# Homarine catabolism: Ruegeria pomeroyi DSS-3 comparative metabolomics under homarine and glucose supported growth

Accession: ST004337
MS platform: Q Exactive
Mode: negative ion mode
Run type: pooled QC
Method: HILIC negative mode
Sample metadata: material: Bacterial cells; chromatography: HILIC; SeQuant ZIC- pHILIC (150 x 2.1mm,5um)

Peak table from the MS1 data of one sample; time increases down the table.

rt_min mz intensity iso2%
14.23 142.9721 2.0e5 -
14.23 162.0664 1.7e5 -
14.23 175.0616 1.7e5 -
14.23 97.0395 1.4e5 -
14.23 97.9787 1.3e5 -
14.23 121.0396 1.2e5 -
14.23 470.8842 1.0e5 -
14.23 172.0619 9.9e4 -
14.23 198.0778 9.8e4 -
14.23 63.9994 8.8e4 -
14.25 105.0446 2.7e5 -
14.25 131.0352 2.2e5 -
14.25 159.0667 2.1e5 -
14.25 124.0505 1.5e5 -
14.25 186.0778 1.5e5 -
14.25 149.0459 1.1e5 -
14.27 146.0713 1.1e5 -
14.30 95.0238 1.8e5 -
14.31 232.8830 1.7e5 -
14.33 61.0358 2.0e5 -
14.33 213.0730 1.9e5 -
14.35 128.0342 2.2e5 -
14.35 314.8758 1.8e5 -
14.35 218.8933 1.4e5 -
14.36 96.7132 2.4e5 -
14.36 97.2053 2.2e5 -
14.38 227.3005 2.3e5 -
14.38 101.0232 2.0e5 -
14.39 236.8833 2.5e5 -
14.39 96.9408 2.0e5 -
14.39 117.0180 1.6e5 -
14.39 205.1591 1.5e5 -
14.41 87.0439 2.1e5 -
14.41 61.0145 1.9e5 -
14.41 84.0078 1.8e5 -
14.42 232.8741 2.4e5 -
14.42 189.0774 2.3e5 -
14.42 137.0346 2.2e5 -
14.42 95.9509 2.0e5 -
14.42 74.0235 1.9e5 -
